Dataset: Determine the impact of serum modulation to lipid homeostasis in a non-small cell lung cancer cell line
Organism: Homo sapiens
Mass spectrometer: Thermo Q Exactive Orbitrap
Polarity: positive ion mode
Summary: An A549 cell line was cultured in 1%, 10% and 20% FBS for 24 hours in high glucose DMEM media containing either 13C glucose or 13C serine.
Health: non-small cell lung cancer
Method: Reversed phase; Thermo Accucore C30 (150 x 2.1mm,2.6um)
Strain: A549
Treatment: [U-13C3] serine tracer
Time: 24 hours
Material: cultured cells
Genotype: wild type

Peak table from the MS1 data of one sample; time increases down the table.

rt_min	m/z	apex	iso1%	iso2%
2.29	283.094	2.4e5	-	-
2.29	276.144	2.3e5	-	-
2.29	451.229	2.3e5	-	-
2.29	387.199	1.9e5	-	-
2.29	210.050	1.7e5	-	-
2.29	419.203	1.5e5	-	-
2.29	391.209	1.5e5	-	-
2.29	307.094	1.5e5	-	-
2.29	269.078	1.4e5	-	-
2.29	265.140	1.4e5	-	-
2.29	393.224	1.3e5	-	-
2.29	433.262	1.3e5	-	-
2.29	535.215	1.3e5	-	-
2.29	333.167	1.2e5	-	-
2.29	481.204	1.1e5	-	-
2.29	321.109	1.1e5	-	-
2.29	435.234	1.1e5	-	-
2.29	555.314	1.1e5	-	-
2.30	392.227	7.5e5	-	-
2.30	397.219	3.6e5	-	-
2.30	434.238	3.5e5	-	-
2.30	306.191	3.4e5	-	-
2.30	386.217	2.7e5	-	-
2.30	337.104	2.4e5	-	-
2.30	337.141	1.8e5	-	-
2.30	425.251	1.8e5	-	-
2.30	502.300	1.7e5	-	-
2.30	209.117	1.6e5	-	-
2.30	518.295	1.6e5	-	-
2.30	431.167	1.6e5	-	-
2.30	259.153	1.5e5	-	-
2.30	411.162	1.4e5	-	-
2.30	485.272	1.4e5	-	-
2.30	522.290	1.4e5	-	-
2.30	235.133	1.3e5	-	-
2.30	393.130	1.3e5	-	-
2.30	303.180	1.1e5	-	-
2.30	405.224	1.1e5	-	-
2.30	440.234	1.0e5	-	-
2.31	367.209	3.6e5	-	-
2.31	351.120	2.2e5	-	-
2.31	411.235	2.2e5	-	-
2.31	299.089	2.1e5	-	-
2.31	405.188	1.9e5	-	-
2.31	337.198	1.7e5	-	-
2.31	417.188	1.5e5	-	-
2.31	260.185	1.4e5	-	-
2.31	340.123	1.4e5	-	-
2.31	213.112	1.4e5	-	-
2.31	289.164	1.4e5	-	-
2.32	474.269	2.2e5	-	-
2.32	504.280	1.9e5	-	-
2.32	349.198	1.7e5	-	-
2.32	525.266	1.5e5	-	-
2.32	546.327	1.4e5	-	-
2.32	437.157	1.3e5	-	-
2.32	385.125	1.3e5	-	-
2.32	410.238	1.2e5	-	-
2.32	564.338	1.1e5	-	-
2.32	393.194	1.1e5	-	-
2.33	383.204	8.2e5	-	-
2.33	320.206	7.7e5	-	-
2.33	355.115	6.7e5	-	-
2.33	296.065	6.1e5	-	-
2.33	369.131	5.7e5	-	-
2.33	441.209	5.3e5	-	-
2.33	413.157	5.1e5	-	-
2.33	292.175	4.4e5	-	-
2.33	413.214	4.3e5	-	-
2.33	390.212	4.1e5	-	-
2.33	325.105	3.7e5	-	-
2.33	313.104	3.6e5	-	-
2.33	427.230	3.6e5	-	-
2.33	355.151	3.6e5	-	-
2.33	409.162	2.9e5	-	-
2.33	300.180	2.8e5	-	-
2.33	315.120	2.8e5	-	-
2.33	379.151	2.8e5	-	-
2.33	513.266	2.8e5	-	-
2.33	381.131	2.7e5	-	-
2.33	380.227	2.6e5	-	-
2.33	323.125	2.3e5	-	-
2.33	400.232	2.3e5	-	-
2.33	453.245	2.3e5	-	-
2.33	385.220	2.3e5	-	-
2.33	258.169	2.2e5	-	-
2.33	227.127	2.2e5	-	-
2.33	367.115	2.1e5	-	-
2.33	365.136	2.0e5	-	-
2.33	358.185	1.9e5	-	-
2.33	478.264	1.8e5	-	-
2.33	397.126	1.8e5	-	-
2.33	467.261	1.7e5	-	-
2.33	464.248	1.7e5	-	-
2.33	250.177	1.7e5	-	-
2.33	281.175	1.6e5	-	-
2.33	285.109	1.4e5	-	-
2.33	387.177	1.4e5	-	-
2.33	479.260	1.3e5	-	-
2.33	245.138	1.3e5	-	-
2.33	370.222	1.2e5	-	-
2.33	338.217	1.2e5	-	-
2.33	272.185	1.2e5	-	-
2.34	348.201	7.5e5	-	-
2.34	332.206	7.3e5	-	-
2.34	432.259	6.8e5	-	-
2.34	341.136	6.5e5	-	-
2.34	360.238	5.8e5	-	-
2.34	288.180	4.8e5	-	-
2.34	371.146	4.6e5	-	-
2.34	343.115	3.8e5	-	-
2.34	462.269	3.5e5	-	-
2.34	441.245	3.4e5	-	-
2.34	297.169	3.2e5	-	-
2.34	350.217	3.0e5	-	-
2.34	430.243	2.9e5	-	-
2.34	297.109	2.6e5	-	-
2.34	285.169	2.6e5	-	-
2.34	323.183	2.5e5	-	-
2.34	444.258	2.2e5	-	-
2.34	364.196	2.0e5	-	-
2.34	345.130	2.0e5	-	-
2.34	408.222	2.0e5	-	-
2.34	251.164	1.6e5	-	-
2.34	455.261	1.6e5	-	-
2.34	356.206	1.5e5	-	-
2.34	337.204	1.4e5	-	-
2.34	423.141	1.4e5	-	-
2.34	287.185	1.2e5	-	-
2.34	407.146	1.2e5	-	-
2.34	294.191	1.1e5	-	-
2.34	548.343	1.1e5	-	-
2.35	299.185	2.2e5	-	-
2.35	301.164	2.0e5	-	-
2.35	414.248	1.9e5	-	-
2.35	451.172	1.4e5	-	-
2.35	342.103	1.2e5	-	-
2.35	352.232	1.1e5	-	-
2.36	358.222	4.4e5	-	-
2.36	488.285	2.4e5	-	-
2.36	309.109	2.2e5	-	-
2.36	422.238	2.0e5	-	-
2.36	223.133	2.0e5	-	-
2.36	529.241	1.6e5	-	-
2.36	532.311	1.6e5	-	-
2.36	229.143	1.3e5	-	-
2.36	466.264	1.3e5	-	-
2.36	481.183	1.1e5	-	-
2.37	344.206	3.5e5	-	-
2.37	455.204	3.2e5	-	-
2.37	316.211	2.7e5	-	-
2.37	257.138	2.4e5	-	-
2.37	452.248	2.4e5	-	-
2.37	411.141	2.3e5	-	-
2.37	460.253	2.1e5	-	-
2.37	267.159	1.9e5	-	-
2.37	369.226	1.8e5	-	-
2.37	381.225	1.7e5	-	-
2.37	269.174	1.7e5	-	-
2.37	314.196	1.7e5	-	-
2.37	255.123	1.6e5	-	-
2.37	511.230	1.6e5	-	-
2.37	351.215	1.5e5	-	-
2.37	494.295	1.4e5	-	-
2.37	562.322	1.4e5	-	-
2.37	225.148	1.2e5	-	-
2.37	243.159	1.0e5	-	-
2.38	346.222	8.6e5	-	-
2.38	397.162	7.2e5	19	-
2.38	418.243	6.1e5	17	-
2.38	374.217	5.8e5	-	-
2.38	401.157	5.4e5	-	-
2.38	327.120	5.4e5	-	-
2.38	385.162	5.4e5	-	-
2.38	402.248	5.1e5	-	-
2.38	390.248	4.7e5	-	-
2.38	450.269	4.1e5	-	-
2.38	416.264	3.6e5	-	-
2.38	427.172	3.5e5	-	-
2.38	334.222	3.4e5	-	-
2.38	341.194	3.4e5	-	-
2.38	453.188	3.2e5	-	-
2.38	395.146	3.1e5	-	-
2.38	446.274	3.1e5	-	-
2.38	423.235	3.1e5	-	-
2.38	469.183	2.8e5	-	-
2.38	371.204	2.8e5	-	-
2.38	290.196	2.8e5	-	-
2.38	460.290	2.6e5	-	-
2.38	304.211	2.5e5	-	-
2.38	271.154	2.5e5	-	-
2.38	315.180	2.4e5	-	-
2.38	325.140	2.2e5	-	-
2.38	241.143	2.1e5	-	-
2.38	437.193	2.0e5	-	-
2.38	455.167	1.9e5	-	-
2.38	550.322	1.8e5	-	-
2.38	473.214	1.8e5	-	-
2.38	465.245	1.8e5	-	-
2.38	253.143	1.8e5	-	-
